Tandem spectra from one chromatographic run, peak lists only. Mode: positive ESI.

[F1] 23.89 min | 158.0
mz <- c(54.9, 68.2, 78.1, 92.2, 98.0, 107.0, 107.0, 112.4, 116.0, 116.9, 120.9, 121.6, 125.0, 125.5, 128.9, 134.0, 134.0, 134.5, 134.9, 135.2, 139.6, 143.0, 143.1, 145.6, 153.0)
intensity <- c(12, 3, 22, 7, 20, 22, 20, 10, 21, 19, 25, 20, 25, 23, 19, 25, 100, 22, 24, 4, 22, 28, 8, 23, 15)

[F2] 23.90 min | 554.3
mz <- c(148.0, 214.2, 241.2, 243.1, 268.6, 328.1, 368.5, 391.2, 430.8, 437.0, 438.2, 451.9, 477.1, 479.0, 500.2, 508.9, 523.9, 527.0, 527.1, 529.1, 531.5, 532.6, 537.3, 540.5, 551.4, 552.2, 552.3, 554.3)
intensity <- c(38, 34, 30, 28, 30, 32, 32, 29, 36, 40, 31, 32, 38, 41, 28, 28, 39, 40, 31, 34, 37, 28, 41, 35, 40, 100, 38, 60)

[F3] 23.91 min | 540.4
mz <- c(148.0, 293.1, 312.5, 366.3, 383.3, 392.8, 422.7, 433.5, 448.8, 480.5, 489.7, 496.8, 498.5, 498.6, 499.0, 499.5, 504.6, 507.4, 507.5, 508.0, 510.0, 512.7, 514.4, 516.5, 520.0, 527.0, 537.3, 540.3)
intensity <- c(24, 24, 28, 25, 22, 23, 26, 27, 22, 25, 24, 22, 100, 23, 49, 22, 24, 22, 63, 23, 25, 32, 24, 30, 24, 25, 22, 24)

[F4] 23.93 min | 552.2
mz <- c(124.6, 326.8, 340.1, 350.9, 365.2, 409.8, 410.8, 427.9, 434.9, 435.3, 443.0, 453.1, 466.5, 469.8, 483.4, 487.9, 495.5, 498.5, 499.0, 500.2, 505.6, 519.0, 527.0, 527.5, 528.0, 534.2, 545.9, 552.2)
intensity <- c(18, 19, 18, 15, 16, 17, 17, 23, 18, 25, 16, 18, 17, 17, 18, 20, 19, 22, 18, 16, 17, 27, 20, 15, 22, 17, 20, 100)

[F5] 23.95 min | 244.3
mz <- c(47.4, 48.7, 105.0, 125.5, 143.1, 155.0, 158.0, 158.0, 166.5, 180.0, 186.0, 194.0, 197.5, 203.1, 212.9, 215.5, 217.5, 219.9, 221.1, 221.1, 222.9, 226.2, 226.2, 228.1, 230.9, 239.9, 244.3, 244.3)
intensity <- c(32, 45, 37, 42, 42, 32, 31, 46, 38, 39, 31, 41, 32, 45, 37, 42, 35, 46, 34, 32, 33, 42, 37, 32, 100, 39, 56, 37)

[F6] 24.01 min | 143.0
mz <- c(58.1, 104.0, 104.0, 107.0, 116.0, 117.0, 122.0, 122.0, 125.0, 126.0, 127.0, 130.6, 132.0, 134.0, 134.5, 134.5, 135.8, 140.3, 141.0, 143.0)
intensity <- c(38, 35, 24, 44, 38, 14, 100, 18, 48, 28, 21, 45, 40, 34, 37, 39, 26, 23, 25, 30)

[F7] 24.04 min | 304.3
mz <- c(102.8, 157.6, 207.6, 216.1, 222.9, 223.1, 238.6, 241.1, 243.9, 244.1, 247.1, 257.0, 258.3, 259.4, 262.2, 263.1, 266.9, 271.4, 274.9, 275.0, 276.9, 284.1, 285.5, 285.6, 290.9, 299.9, 300.4, 304.3)
intensity <- c(25, 26, 25, 27, 29, 28, 29, 29, 24, 35, 28, 25, 30, 29, 26, 38, 25, 29, 25, 27, 25, 25, 34, 25, 31, 32, 26, 100)

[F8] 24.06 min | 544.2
mz <- c(141.1, 241.2, 247.0, 251.6, 361.2, 376.8, 404.2, 421.1, 424.6, 446.9, 459.8, 464.9, 471.0, 480.5, 481.0, 482.5, 489.5, 490.5, 498.5, 499.0, 499.1, 499.5, 507.0, 507.5, 510.0, 519.0, 519.5, 542.3)
intensity <- c(21, 22, 23, 35, 24, 25, 31, 21, 21, 27, 27, 23, 21, 45, 29, 21, 26, 22, 100, 22, 25, 27, 22, 48, 55, 20, 20, 22)

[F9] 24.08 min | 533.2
mz <- c(59.9, 111.0, 148.0, 157.1, 161.1, 175.1, 211.1, 255.5, 325.1, 337.1, 353.1, 375.2, 421.8, 430.8, 444.2, 447.5, 450.3, 452.8, 478.3, 480.5, 486.4, 488.7, 502.5, 507.5, 513.1, 518.3, 522.5, 533.2)
intensity <- c(23, 24, 44, 28, 24, 22, 26, 30, 26, 29, 29, 28, 22, 22, 47, 32, 32, 28, 22, 25, 25, 34, 29, 29, 25, 22, 24, 100)

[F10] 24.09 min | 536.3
mz <- c(130.1, 133.1, 148.0, 166.1, 199.1, 270.3, 293.5, 310.3, 389.6, 392.3, 394.2, 398.7, 411.3, 411.4, 414.5, 431.6, 458.8, 471.8, 484.0, 490.1, 490.5, 493.7, 500.4, 511.0, 513.8, 533.2, 534.2, 536.3)
intensity <- c(28, 33, 100, 36, 25, 26, 28, 27, 25, 25, 28, 29, 58, 25, 32, 25, 33, 30, 30, 25, 26, 27, 31, 27, 28, 63, 24, 32)

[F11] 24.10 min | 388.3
mz <- c(46.7, 100.1, 124.3, 144.1, 156.0, 197.1, 219.6, 236.0, 247.1, 253.9, 268.4, 276.9, 290.9, 299.9, 300.9, 308.9, 330.9, 332.2, 341.1, 344.1, 346.9, 350.6, 352.2, 355.9, 356.0, 372.1, 388.3, 388.4)
intensity <- c(24, 24, 25, 29, 24, 27, 24, 28, 28, 28, 30, 24, 29, 40, 23, 33, 23, 22, 34, 25, 22, 36, 27, 23, 23, 30, 100, 28)

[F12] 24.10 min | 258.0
mz <- c(140.9, 148.1, 175.9, 178.1, 180.3, 186.9, 190.0, 195.0, 198.9, 204.6, 205.0, 211.9, 213.9, 214.9, 215.0, 215.9, 221.0, 232.4, 232.9, 234.9, 235.4, 237.0, 239.1, 242.6, 248.9, 256.0, 258.0, 258.3)
intensity <- c(34, 31, 41, 33, 36, 30, 38, 29, 61, 39, 31, 33, 38, 35, 34, 34, 31, 30, 29, 100, 33, 34, 37, 44, 38, 41, 34, 39)

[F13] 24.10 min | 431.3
mz <- c(133.1, 157.1, 161.1, 174.1, 185.1, 185.5, 236.9, 267.2, 350.9, 361.1, 364.1, 369.1, 378.8, 386.2, 391.6, 394.0, 395.3, 395.3, 396.8, 401.5, 401.8, 410.6, 413.3, 414.3, 424.1, 431.2, 431.3, 431.3)
intensity <- c(37, 48, 38, 36, 38, 38, 35, 37, 36, 40, 42, 40, 38, 40, 60, 38, 37, 36, 38, 53, 36, 44, 100, 81, 41, 48, 38, 61)

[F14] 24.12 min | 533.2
mz <- c(130.1, 143.1, 148.0, 189.2, 195.1, 206.5, 211.2, 231.2, 233.1, 254.1, 398.9, 411.3, 433.9, 440.9, 440.9, 443.5, 494.0, 496.3, 498.5, 500.3, 504.1, 511.0, 511.0, 512.0, 518.3, 533.1, 533.2, 533.3)
intensity <- c(50, 38, 37, 37, 43, 41, 38, 41, 37, 34, 39, 58, 39, 37, 37, 40, 45, 39, 40, 37, 37, 45, 50, 78, 66, 36, 100, 40)

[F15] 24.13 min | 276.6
mz <- c(50.6, 101.8, 134.9, 141.6, 142.1, 149.9, 162.9, 178.1, 180.9, 182.1, 185.0, 198.9, 200.9, 208.9, 210.9, 213.0, 213.9, 216.9, 221.9, 232.4, 233.4, 234.0, 235.0, 235.9, 255.0, 261.4, 265.1, 273.1)
intensity <- c(39, 41, 42, 39, 38, 38, 56, 52, 45, 48, 55, 100, 42, 42, 55, 40, 41, 54, 45, 40, 39, 50, 73, 61, 47, 50, 47, 40)

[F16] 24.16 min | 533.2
mz <- c(63.1, 64.2, 73.5, 86.1, 95.1, 130.0, 148.0, 239.1, 256.9, 292.4, 318.2, 370.2, 385.9, 389.8, 411.3, 429.3, 432.6, 451.6, 452.3, 479.2, 479.7, 492.2, 500.2, 500.5, 518.3, 527.9, 533.2, 533.3)
intensity <- c(41, 30, 32, 30, 35, 52, 62, 31, 30, 41, 37, 33, 38, 32, 100, 32, 32, 36, 41, 30, 45, 36, 32, 33, 39, 38, 92, 35)

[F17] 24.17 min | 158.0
mz <- c(52.2, 70.6, 97.0, 97.1, 98.0, 98.0, 98.7, 107.0, 107.0, 111.9, 116.0, 117.1, 123.4, 125.0, 125.5, 134.0, 134.8, 134.9, 135.2, 136.2, 139.0, 143.0, 144.0, 144.0, 146.0)
intensity <- c(53, 56, 35, 37, 46, 39, 43, 17, 82, 25, 59, 16, 5, 100, 48, 36, 16, 38, 8, 24, 14, 54, 41, 31, 44)

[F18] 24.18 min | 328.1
mz <- c(98.6, 118.1, 126.0, 126.8, 204.2, 231.1, 257.1, 267.1, 268.1, 268.6, 270.3, 284.7, 285.6, 296.1, 297.2, 298.1, 298.6, 298.6, 302.4, 302.6, 303.9, 305.1, 305.2, 306.1, 313.6, 320.9, 323.5, 328.1)
intensity <- c(25, 23, 23, 20, 22, 20, 23, 22, 22, 21, 21, 21, 20, 22, 20, 42, 20, 24, 22, 25, 21, 21, 23, 20, 24, 22, 22, 100)

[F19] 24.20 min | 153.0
mz <- c(48.9, 90.0, 98.0, 101.0, 102.0, 105.6, 110.0, 111.0, 111.0, 116.5, 116.9, 117.0, 118.9, 120.0, 121.5, 128.1, 129.0, 130.0, 131.5, 134.1, 134.9, 137.1, 138.1, 139.6, 140.6, 141.0, 150.1, 153.0)
intensity <- c(52, 36, 28, 27, 19, 43, 42, 35, 100, 37, 44, 28, 28, 38, 48, 43, 39, 40, 39, 43, 67, 87, 38, 41, 41, 34, 48, 28)

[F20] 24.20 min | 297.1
mz <- c(158.9, 184.1, 187.2, 200.0, 205.1, 214.9, 223.1, 232.0, 239.6, 242.6, 244.6, 249.6, 257.3, 263.4, 267.6, 268.1, 269.6, 270.1, 271.6, 271.6, 276.6, 276.7, 277.1, 278.1, 285.6, 286.6, 294.6, 297.2)
intensity <- c(35, 45, 44, 47, 38, 37, 44, 36, 41, 39, 36, 40, 54, 37, 48, 44, 43, 38, 36, 45, 89, 47, 47, 44, 100, 40, 48, 36)

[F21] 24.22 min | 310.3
mz <- c(76.4, 135.0, 144.1, 148.1, 198.1, 203.9, 214.9, 242.9, 243.1, 258.9, 259.0, 261.9, 265.1, 269.1, 276.1, 276.9, 278.6, 280.2, 284.4, 287.1, 288.1, 290.6, 292.6, 294.9, 298.9, 310.2, 310.3, 310.3)
intensity <- c(57, 57, 63, 56, 80, 68, 61, 59, 69, 71, 56, 100, 60, 72, 65, 73, 79, 65, 56, 65, 57, 57, 53, 89, 53, 53, 69, 61)

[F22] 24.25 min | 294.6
mz <- c(90.0, 135.1, 158.9, 162.0, 173.0, 176.1, 181.0, 182.8, 183.6, 186.9, 204.6, 218.9, 229.6, 230.3, 254.1, 255.3, 258.6, 260.6, 265.7, 267.6, 273.4, 274.1, 276.6, 277.1, 285.6, 286.1, 291.0, 294.6)
intensity <- c(32, 35, 32, 37, 37, 37, 32, 32, 41, 35, 34, 42, 43, 37, 48, 37, 34, 46, 40, 100, 39, 34, 36, 34, 49, 40, 34, 34)

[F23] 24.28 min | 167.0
mz <- c(48.6, 102.0, 125.0, 126.0, 129.1, 132.5, 134.7, 134.9, 135.0, 135.6, 137.0, 137.5, 143.0, 145.1, 150.1, 155.1, 155.6, 155.8, 156.0, 159.1, 167.1)
intensity <- c(12, 46, 100, 38, 58, 53, 12, 70, 46, 46, 54, 49, 57, 53, 38, 35, 45, 49, 23, 29, 34)

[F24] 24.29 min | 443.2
mz <- c(133.1, 182.5, 191.4, 287.9, 319.9, 358.2, 361.6, 367.0, 368.9, 369.2, 374.6, 379.2, 384.6, 386.3, 400.9, 401.0, 402.1, 402.3, 417.2, 422.1, 422.6, 423.6, 424.1, 424.6, 425.3, 437.2, 443.2, 443.5)
intensity <- c(32, 33, 37, 34, 34, 34, 45, 38, 37, 44, 35, 44, 36, 34, 33, 42, 48, 32, 37, 36, 36, 39, 39, 42, 40, 39, 100, 38)

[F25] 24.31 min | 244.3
mz <- c(53.2, 78.0, 87.7, 98.0, 100.9, 118.9, 136.0, 162.1, 167.0, 169.9, 170.1, 182.1, 189.9, 190.6, 195.4, 198.1, 201.1, 201.9, 201.9, 204.1, 216.0, 218.9, 221.1, 225.0, 226.2, 240.9, 242.4, 244.3)
intensity <- c(11, 11, 10, 10, 13, 11, 12, 11, 13, 13, 10, 10, 11, 11, 11, 12, 14, 13, 11, 12, 13, 14, 11, 13, 13, 12, 15, 100)

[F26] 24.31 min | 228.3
mz <- c(49.6, 82.0, 93.0, 105.1, 118.0, 128.9, 157.0, 161.9, 166.9, 169.0, 175.0, 175.0, 175.0, 185.0, 185.6, 186.0, 191.9, 193.4, 200.9, 201.4, 201.9, 204.6, 205.9, 212.9, 214.5, 221.1, 228.0, 228.3)
intensity <- c(37, 30, 29, 24, 24, 26, 23, 27, 23, 24, 26, 23, 23, 40, 29, 38, 31, 31, 31, 30, 24, 23, 34, 26, 24, 26, 25, 100)

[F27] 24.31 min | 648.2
mz <- c(227.0, 463.8, 471.3, 471.5, 476.8, 498.3, 502.4, 526.5, 536.8, 546.4, 546.7, 548.1, 551.5, 552.2, 553.2, 554.2, 555.3, 557.7, 559.7, 565.3, 569.8, 570.2, 570.3, 570.9, 571.7, 574.3, 582.8, 596.2)
intensity <- c(27, 36, 22, 25, 20, 20, 20, 31, 22, 27, 26, 22, 25, 100, 50, 45, 24, 21, 32, 22, 28, 67, 25, 28, 22, 25, 25, 27)

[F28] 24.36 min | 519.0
mz <- c(59.8, 191.1, 197.0, 265.2, 308.3, 338.2, 339.5, 348.5, 353.0, 371.3, 375.6, 390.5, 401.6, 402.9, 435.8, 454.8, 457.5, 460.4, 480.3, 480.5, 493.7, 498.5, 499.0, 503.0, 507.5, 507.7, 510.0, 510.1)
intensity <- c(38, 38, 32, 31, 42, 37, 36, 33, 45, 41, 30, 48, 36, 31, 34, 30, 35, 32, 43, 31, 30, 100, 36, 30, 36, 31, 51, 34)

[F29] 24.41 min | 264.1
mz <- c(120.9, 121.0, 139.0, 146.1, 157.0, 157.1, 175.1, 176.0, 180.9, 182.9, 195.1, 199.0, 200.9, 213.1, 218.0, 222.0, 224.4, 229.1, 231.7, 234.6, 235.1, 236.1, 241.1, 242.4, 244.1, 244.9, 245.9, 261.7)
intensity <- c(33, 41, 100, 28, 41, 36, 33, 31, 42, 37, 36, 70, 39, 49, 30, 31, 32, 58, 32, 47, 41, 43, 36, 40, 41, 34, 41, 37)

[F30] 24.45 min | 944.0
mz <- c(67.6, 242.6, 273.6, 305.0, 353.4, 456.0, 554.2, 720.5, 732.7, 745.2, 745.7, 807.1, 812.0, 825.6, 867.7, 869.6, 871.9, 890.8, 896.3, 898.0, 898.6, 912.5, 923.3, 925.7, 928.8, 944.0, 944.1, 944.1)
intensity <- c(8, 10, 2, 2, 2, 5, 7, 2, 9, 12, 2, 2, 16, 14, 9, 14, 6, 17, 15, 16, 13, 9, 10, 13, 3, 100, 25, 14)

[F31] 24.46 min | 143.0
mz <- c(86.0, 88.8, 102.0, 102.4, 104.0, 105.0, 106.1, 109.5, 119.0, 122.0, 125.0, 125.1, 128.6, 132.0, 132.0, 137.0, 137.1, 140.1, 143.0)
intensity <- c(28, 39, 28, 30, 67, 18, 35, 45, 32, 35, 9, 30, 41, 100, 34, 44, 36, 40, 38)

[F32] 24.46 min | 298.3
mz <- c(121.1, 128.1, 133.0, 169.1, 190.9, 210.9, 224.9, 227.0, 240.9, 250.9, 256.0, 258.6, 261.9, 262.6, 262.9, 267.6, 270.1, 270.4, 276.6, 276.9, 277.0, 277.1, 277.6, 280.2, 280.3, 280.9, 281.3, 286.9)
intensity <- c(26, 26, 26, 27, 26, 23, 24, 25, 27, 23, 25, 24, 26, 26, 28, 22, 26, 26, 40, 27, 22, 37, 25, 31, 100, 24, 35, 29)

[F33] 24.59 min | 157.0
mz <- c(50.7, 89.0, 98.0, 98.1, 100.6, 107.0, 107.0, 108.0, 109.1, 116.0, 117.0, 117.0, 123.0, 125.0, 126.5, 134.0, 134.5, 134.9, 135.0, 138.9, 143.0, 143.5, 144.0, 145.5, 148.6, 154.5, 154.9, 155.2)
intensity <- c(45, 44, 58, 36, 35, 100, 67, 42, 50, 80, 47, 63, 22, 27, 58, 96, 52, 55, 43, 33, 86, 49, 27, 40, 23, 50, 24, 20)

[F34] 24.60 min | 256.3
mz <- c(67.9, 92.2, 104.9, 112.4, 118.1, 140.9, 155.9, 161.0, 161.9, 182.4, 183.9, 195.1, 198.9, 207.1, 214.9, 222.6, 230.9, 232.4, 232.9, 235.0, 235.0, 236.0, 242.0, 245.1, 246.8, 253.0, 255.9, 256.3)
intensity <- c(41, 30, 35, 37, 33, 52, 32, 38, 38, 28, 28, 38, 30, 37, 54, 31, 33, 44, 33, 54, 45, 29, 41, 35, 29, 32, 28, 100)

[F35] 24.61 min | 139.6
mz <- c(88.1, 113.0, 115.0, 119.0, 119.0, 128.1, 130.6, 137.6)
intensity <- c(5, 35, 10, 37, 31, 100, 33, 36)

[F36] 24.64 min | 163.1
mz <- c(98.0, 101.0, 101.0, 101.0, 110.0, 115.0, 116.0, 119.0, 120.0, 121.5, 125.0, 128.0, 128.3, 130.6, 132.0, 134.0, 136.0, 137.1, 139.6, 140.1, 145.0, 145.1, 146.0, 148.6, 149.1, 153.0, 154.0, 163.1)
intensity <- c(32, 21, 19, 25, 25, 19, 18, 19, 17, 37, 21, 43, 21, 38, 21, 36, 17, 37, 100, 17, 22, 22, 20, 73, 19, 19, 19, 22)

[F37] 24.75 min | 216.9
mz <- c(47.1, 79.6, 107.0, 125.0, 139.9, 140.9, 144.0, 147.0, 149.5, 152.1, 158.0, 159.0, 160.0, 164.9, 166.9, 167.0, 167.5, 171.0, 175.0, 177.0, 178.9, 183.9, 195.0, 197.0, 200.9, 202.9, 215.0, 215.1)
intensity <- c(36, 27, 29, 42, 24, 37, 28, 34, 31, 29, 33, 41, 24, 39, 26, 100, 38, 29, 29, 38, 31, 43, 39, 36, 38, 35, 35, 38)

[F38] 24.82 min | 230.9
mz <- c(107.0, 131.0, 134.0, 144.9, 158.9, 159.0, 173.0, 175.1, 176.9, 184.1, 185.0, 187.5, 189.0, 192.9, 194.9, 198.6, 200.0, 200.1, 200.6, 200.8, 200.9, 202.0, 207.1, 211.0, 215.0, 219.9, 221.9, 229.2)
intensity <- c(42, 55, 30, 42, 27, 43, 32, 54, 25, 28, 48, 52, 27, 38, 44, 40, 45, 42, 37, 12, 100, 37, 37, 33, 21, 34, 23, 46)

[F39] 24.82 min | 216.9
mz <- c(101.0, 129.0, 132.9, 134.9, 141.0, 149.0, 162.0, 163.2, 163.7, 164.0, 167.0, 167.5, 173.9, 174.0, 174.9, 175.0, 186.6, 189.0, 191.9, 192.1, 192.4, 197.1, 198.0, 206.5, 211.0, 215.0, 215.1, 217.1)
intensity <- c(46, 34, 47, 67, 29, 31, 35, 42, 42, 43, 100, 42, 53, 62, 50, 37, 44, 60, 57, 39, 42, 36, 42, 38, 56, 32, 31, 34)

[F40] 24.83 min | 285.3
mz <- c(174.1, 181.2, 181.6, 198.9, 217.0, 233.2, 233.9, 238.3, 238.5, 239.3, 242.4, 244.9, 251.3, 256.3, 257.9, 261.4, 261.5, 267.7, 268.3, 268.4, 269.9, 271.4, 280.4, 281.4, 283.1, 283.7, 285.2, 285.3)
intensity <- c(23, 24, 28, 35, 33, 29, 24, 43, 30, 25, 35, 29, 26, 29, 26, 30, 23, 23, 100, 27, 34, 35, 34, 32, 27, 28, 23, 27)

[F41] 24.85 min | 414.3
mz <- c(114.9, 141.1, 151.2, 243.9, 249.1, 285.2, 287.1, 300.2, 302.1, 315.2, 322.9, 326.9, 342.2, 349.9, 361.5, 365.7, 366.2, 366.7, 368.9, 370.9, 373.1, 390.9, 393.9, 395.2, 412.8, 414.2, 414.3, 414.4)
intensity <- c(26, 29, 33, 42, 37, 34, 28, 34, 34, 26, 30, 36, 31, 30, 54, 38, 24, 32, 45, 26, 30, 33, 26, 29, 33, 46, 100, 26)

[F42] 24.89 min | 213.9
mz <- c(99.9, 113.1, 116.0, 120.5, 129.1, 134.0, 134.5, 135.5, 138.6, 157.0, 161.9, 170.0, 173.5, 174.0, 175.0, 176.1, 188.0, 191.9, 192.0, 198.0, 200.0, 200.9, 201.1, 202.9, 210.0, 212.1, 213.9, 214.1)
intensity <- c(28, 25, 28, 25, 28, 100, 30, 32, 30, 30, 25, 26, 38, 31, 41, 26, 28, 37, 30, 36, 36, 31, 26, 29, 35, 28, 28, 32)

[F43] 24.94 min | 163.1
mz <- c(49.5, 86.0, 91.0, 92.0, 98.0, 99.1, 101.0, 101.5, 107.0, 110.0, 118.5, 119.0, 121.5, 122.0, 125.0, 128.0, 130.6, 131.5, 137.1, 138.5, 139.6, 140.1, 142.5, 143.0, 148.6, 149.1, 149.6, 151.1)
intensity <- c(23, 24, 19, 23, 19, 19, 34, 17, 18, 17, 19, 21, 38, 19, 20, 16, 17, 19, 16, 17, 39, 32, 15, 22, 100, 30, 19, 17)

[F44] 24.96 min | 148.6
mz <- c(69.8, 71.7, 79.1, 89.0, 92.0, 99.0, 102.0, 106.0, 107.5, 110.0, 117.0, 117.0, 117.0, 117.9, 118.0, 124.0, 127.0, 128.0, 129.0, 130.0, 130.6, 134.0, 134.0, 134.9, 137.1, 137.6, 139.6, 146.1)
intensity <- c(41, 21, 45, 46, 38, 30, 42, 82, 38, 33, 41, 26, 35, 35, 42, 74, 25, 42, 30, 100, 55, 32, 42, 24, 39, 49, 42, 38)

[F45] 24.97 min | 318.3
mz <- c(87.2, 121.1, 144.2, 156.0, 159.1, 159.1, 163.1, 175.0, 195.9, 217.0, 224.9, 233.9, 241.4, 246.0, 249.2, 252.3, 269.9, 280.9, 285.6, 298.4, 299.3, 300.3, 304.8, 307.8, 316.3, 316.4, 318.3, 318.4)
intensity <- c(27, 33, 25, 27, 28, 26, 24, 25, 26, 31, 34, 29, 24, 33, 32, 26, 37, 27, 32, 24, 27, 34, 31, 28, 33, 38, 100, 37)

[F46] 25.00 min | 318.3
mz <- c(52.3, 59.4, 94.1, 110.1, 111.1, 130.0, 140.6, 145.4, 180.9, 185.1, 200.9, 224.1, 232.9, 235.2, 262.7, 264.9, 266.6, 270.3, 281.9, 282.3, 283.3, 293.4, 298.6, 300.3, 301.3, 308.3, 316.3, 318.3)
intensity <- c(7, 7, 8, 9, 7, 9, 7, 8, 7, 8, 7, 8, 9, 7, 8, 8, 10, 11, 8, 8, 7, 7, 8, 20, 8, 7, 9, 100)

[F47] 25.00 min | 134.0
mz <- c(92.2, 115.0, 116.0, 116.9, 117.0, 117.9)
intensity <- c(100, 66, 84, 66, 71, 41)

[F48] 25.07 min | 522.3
mz <- c(183.8, 191.1, 298.3, 348.2, 350.9, 387.2, 392.8, 394.3, 395.9, 424.2, 442.5, 444.5, 462.1, 468.3, 480.5, 489.5, 490.0, 493.1, 498.5, 498.6, 498.6, 499.0, 502.4, 504.3, 507.5, 516.8, 517.5, 522.3)
intensity <- c(36, 33, 35, 33, 29, 29, 33, 29, 31, 28, 35, 35, 29, 36, 31, 37, 27, 33, 100, 40, 32, 45, 36, 30, 69, 33, 32, 29)

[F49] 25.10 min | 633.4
mz <- c(109.1, 130.1, 161.1, 162.1, 197.1, 216.2, 288.1, 348.8, 428.2, 435.3, 443.8, 476.1, 479.2, 538.2, 545.7, 548.8, 551.1, 555.3, 565.2, 595.3, 604.8, 612.3, 615.3, 629.3, 631.7, 633.0, 633.4, 633.4)
intensity <- c(26, 23, 20, 27, 18, 39, 18, 36, 23, 18, 18, 34, 25, 36, 27, 18, 34, 21, 20, 19, 21, 24, 26, 26, 37, 24, 100, 33)

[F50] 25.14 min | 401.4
mz <- c(192.5, 223.3, 230.6, 248.9, 264.3, 272.9, 287.6, 292.9, 296.9, 301.9, 301.9, 313.2, 314.9, 318.3, 322.9, 335.1, 336.9, 343.3, 344.1, 351.9, 355.5, 360.9, 372.9, 373.6, 374.5, 375.0, 380.3, 401.4)
intensity <- c(53, 22, 25, 34, 32, 25, 26, 25, 24, 45, 40, 26, 32, 23, 25, 28, 25, 26, 31, 36, 42, 24, 22, 34, 27, 30, 27, 100)

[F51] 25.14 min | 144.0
mz <- c(56.2, 85.1, 92.0, 95.1, 98.0, 102.0, 103.9, 104.0, 104.0, 107.0, 122.0, 123.5, 124.0, 125.0, 126.0, 128.1, 128.8, 131.5, 131.9, 132.0, 132.4, 134.0, 135.0, 135.5, 138.9)
intensity <- c(36, 48, 48, 42, 33, 37, 9, 99, 26, 44, 60, 5, 30, 79, 38, 31, 16, 23, 20, 100, 18, 84, 44, 51, 42)

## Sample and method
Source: Mus musculus
Mass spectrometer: maXis
Material: intestine
Data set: Autism MIA mouse model 20140808
